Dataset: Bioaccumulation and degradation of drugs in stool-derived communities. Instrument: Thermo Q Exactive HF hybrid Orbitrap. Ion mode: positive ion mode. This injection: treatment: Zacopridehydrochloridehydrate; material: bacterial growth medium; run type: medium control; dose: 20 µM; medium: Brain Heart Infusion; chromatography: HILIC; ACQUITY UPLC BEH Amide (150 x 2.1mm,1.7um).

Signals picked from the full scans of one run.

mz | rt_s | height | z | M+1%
326.182 | 155 | 1.1e6 | - | -
198.097 | 155 | 1.1e6 | - | -
368.180 | 155 | 1.1e6 | - | -
275.100 | 155 | 1.0e6 | - | -
281.113 | 155 | 9.7e5 | - | -
381.212 | 155 | 9.6e5 | - | -
477.237 | 155 | 9.6e5 | - | -
452.248 | 155 | 9.4e5 | - | -
510.233 | 155 | 8.8e5 | - | -
153.066 | 155 | 8.2e5 | - | -
280.129 | 155 | 7.9e5 | - | -
180.087 | 155 | 6.8e5 | - | -
650.312 | 155 | 6.7e5 | - | -
324.155 | 155 | 6.5e5 | - | -
329.219 | 155 | 5.8e5 | - | -
339.165 | 155 | 5.5e5 | - | -
395.191 | 155 | 4.9e5 | - | -
353.180 | 155 | 4.7e5 | - | -
462.233 | 155 | 4.7e5 | - | -
389.240 | 155 | 4.4e5 | - | -
224.092 | 155 | 4.3e5 | - | -
173.129 | 155 | 4.1e5 | - | -
252.109 | 156 | 4.3e6 | - | -
356.145 | 156 | 3.6e6 | 1 | 18
346.198 | 156 | 3.3e6 | - | -
295.129 | 156 | 3.2e6 | 1 | 14
329.182 | 156 | 2.6e6 | - | -
690.344 | 156 | 2.2e6 | 1 | 42
281.074 | 156 | 2.0e6 | - | -
148.097 | 156 | 2.0e6 | - | -
728.305 | 156 | 1.9e6 | 1 | 48
557.819 | 156 | 1.4e6 | 2 | 92
330.130 | 156 | 1.4e6 | - | -
291.155 | 156 | 1.1e6 | - | -
342.164 | 156 | 1.0e6 | - | -
334.197 | 156 | 9.8e5 | - | -
472.205 | 156 | 9.7e5 | - | -
479.298 | 156 | 8.7e5 | - | -
174.087 | 156 | 8.3e5 | - | -
111.590 | 156 | 8.1e5 | - | -
132.077 | 156 | 7.2e5 | - | -
144.066 | 156 | 7.1e5 | - | -
425.215 | 156 | 5.3e5 | - | -
367.196 | 156 | 4.7e5 | - | -
160.097 | 156 | 4.2e5 | - | -
208.181 | 156 | 4.1e5 | - | -
451.216 | 156 | 3.6e5 | - | -
654.309 | 156 | 3.6e5 | - | -
380.181 | 156 | 3.4e5 | - | -
585.325 | 156 | 4.6e6 | 1 | 34
134.081 | 156 | 4.5e6 | - | -
207.080 | 156 | 3.8e6 | - | -
251.106 | 156 | 2.7e6 | - | -
310.176 | 156 | 1.7e6 | - | -
330.166 | 156 | 1.7e6 | - | -
213.123 | 156 | 1.6e6 | - | -
102.055 | 156 | 1.3e6 | - | -
395.203 | 156 | 1.1e6 | - | -
430.266 | 156 | 9.8e5 | - | -
375.224 | 156 | 5.9e5 | - | -
401.239 | 156 | 5.7e5 | - | -
88.076 | 156 | 5.0e5 | - | -
677.398 | 156 | 4.6e5 | - | -
378.169 | 156 | 4.6e5 | - | -
422.214 | 156 | 4.5e5 | - | -
423.223 | 156 | 3.8e5 | - | -
382.708 | 156 | 3.4e5 | - | -
98.060 | 156 | 3.2e5 | - | -
488.251 | 156 | 4.2e6 | 1 | 28
351.176 | 156 | 2.7e6 | 1 | 14
345.213 | 156 | 1.8e6 | - | -
391.198 | 156 | 1.7e6 | - | -
776.346 | 156 | 1.4e6 | 1 | 40
664.328 | 156 | 1.3e6 | - | -
470.334 | 156 | 8.5e5 | - | -
447.260 | 156 | 7.4e5 | - | -
739.435 | 156 | 7.0e5 | - | -
542.246 | 156 | 6.6e5 | - | -
293.113 | 156 | 6.3e5 | - | -
227.139 | 156 | 6.1e5 | - | -
429.234 | 156 | 5.9e5 | - | -
377.193 | 156 | 5.8e5 | - | -
527.319 | 156 | 5.0e5 | - | -
322.143 | 156 | 3.7e5 | - | -
241.129 | 156 | 3.3e5 | - | -
129.102 | 157 | 4.5e6 | - | -
454.266 | 157 | 3.3e6 | 1 | 22
304.187 | 157 | 3.3e6 | - | -
603.314 | 157 | 3.0e6 | 1 | 37
387.271 | 157 | 2.7e6 | - | -
343.198 | 157 | 2.6e6 | 1 | 18
578.249 | 157 | 2.3e6 | 1 | 23
190.107 | 157 | 2.2e6 | - | -
302.171 | 157 | 1.8e6 | - | -
197.090 | 157 | 1.7e6 | - | -
148.043 | 157 | 1.5e6 | - | -
373.208 | 157 | 1.4e6 | - | -
157.097 | 157 | 1.1e6 | - | -
349.208 | 157 | 1.1e6 | - | -
471.189 | 157 | 9.1e5 | - | -
337.161 | 157 | 8.6e5 | - | -
417.234 | 157 | 7.0e5 | - | -
403.219 | 157 | 6.6e5 | - | -
446.261 | 157 | 6.5e5 | - | -
240.134 | 157 | 6.2e5 | - | -
176.104 | 157 | 6.0e5 | - | -
405.180 | 157 | 5.4e5 | - | -
470.261 | 157 | 5.4e5 | - | -
417.191 | 157 | 5.2e5 | - | -
284.161 | 157 | 4.9e5 | - | -
431.250 | 157 | 4.8e5 | - | -
557.330 | 157 | 4.7e5 | - | -
122.081 | 157 | 4.4e5 | - | -
148.061 | 157 | 4.2e5 | - | -
498.256 | 157 | 3.7e5 | - | -
401.222 | 157 | 3.5e5 | - | -
169.097 | 157 | 4.4e6 | 1 | 9
283.127 | 157 | 3.4e6 | 1 | 12
127.050 | 157 | 2.9e6 | - | -
312.111 | 157 | 2.6e6 | 1 | 11
401.287 | 157 | 2.5e6 | 1 | 18
385.220 | 157 | 2.3e6 | 1 | 15
258.145 | 157 | 2.1e6 | - | -
506.299 | 157 | 1.2e6 | 1 | 37
285.145 | 157 | 1.1e6 | - | -
594.325 | 157 | 1.1e6 | - | -
632.322 | 157 | 9.8e5 | - | -
447.245 | 157 | 9.8e5 | - | -
366.178 | 157 | 9.7e5 | - | -
355.198 | 157 | 9.4e5 | - | -
413.239 | 157 | 8.0e5 | - | -
471.220 | 157 | 6.9e5 | - | -
568.273 | 157 | 6.9e5 | - | -
505.214 | 157 | 6.6e5 | - | -
776.426 | 157 | 6.3e5 | 2 | 96
310.140 | 157 | 6.1e5 | - | -
435.245 | 157 | 6.0e5 | - | -
288.119 | 157 | 5.7e5 | - | -
298.138 | 157 | 5.1e5 | - | -
399.224 | 157 | 4.6e5 | - | -
821.386 | 157 | 4.3e5 | - | -
501.293 | 157 | 3.7e5 | - | -
774.903 | 157 | 3.6e5 | - | -
472.277 | 157 | 3.6e5 | - | -
245.077 | 158 | 4.4e6 | - | -
217.082 | 158 | 3.9e6 | - | -
407.229 | 158 | 1.7e6 | 1 | 23
336.159 | 158 | 1.5e6 | - | -
763.913 | 158 | 1.4e6 | 2 | 75
477.220 | 158 | 1.0e6 | - | -
409.182 | 158 | 8.5e5 | - | -
521.282 | 158 | 8.0e5 | - | -
152.071 | 158 | 8.0e5 | - | -
65.285 | 158 | 7.3e5 | - | -
256.129 | 158 | 7.1e5 | - | -
112.100 | 158 | 6.9e5 | - | -
520.297 | 158 | 6.4e5 | - | -
314.135 | 158 | 6.3e5 | - | -
65.287 | 158 | 5.7e5 | - | -
513.303 | 158 | 5.1e5 | - | -
376.154 | 158 | 4.6e5 | - | -
663.383 | 158 | 4.6e5 | - | -
272.124 | 158 | 4.4e5 | - | -
856.442 | 158 | 4.2e6 | 1 | 39
303.145 | 158 | 4.0e6 | 1 | 27
247.140 | 158 | 2.4e6 | - | -
319.170 | 158 | 1.1e6 | - | -
761.437 | 158 | 9.8e5 | 2 | 73
408.198 | 158 | 7.9e5 | - | -
171.113 | 158 | 5.4e5 | - | -
329.145 | 158 | 5.2e5 | - | -
253.113 | 158 | 4.2e5 | - | -
785.439 | 158 | 4.1e5 | - | -
883.491 | 158 | 3.7e5 | - | -
556.310 | 158 | 3.3e5 | - | -
279.137 | 159 | 4.5e6 | - | -
277.085 | 159 | 4.1e6 | 1 | 9
578.286 | 159 | 2.5e6 | 1 | 30
280.091 | 159 | 1.3e6 | - | -
518.246 | 159 | 1.0e6 | - | -
310.167 | 159 | 1.0e6 | - | -
239.150 | 159 | 1.0e6 | - | -
341.182 | 159 | 8.1e5 | - | -
393.250 | 159 | 6.9e5 | - | -
265.122 | 159 | 6.8e5 | - | -
878.424 | 159 | 6.4e5 | - | -
355.161 | 159 | 6.1e5 | - | -
484.325 | 159 | 6.1e5 | - | -
241.082 | 159 | 6.0e5 | - | -
342.155 | 159 | 5.9e5 | - | -
331.161 | 159 | 5.4e5 | - | -
534.259 | 159 | 4.9e5 | - | -
228.098 | 159 | 4.8e5 | - | -
289.187 | 159 | 4.6e5 | - | -
246.156 | 159 | 4.5e5 | - | -
444.209 | 159 | 4.1e5 | - | -
145.097 | 159 | 4.1e5 | - | -
123.055 | 159 | 3.9e5 | - | -
712.307 | 159 | 3.6e5 | - | -
367.170 | 159 | 3.5e5 | - | -
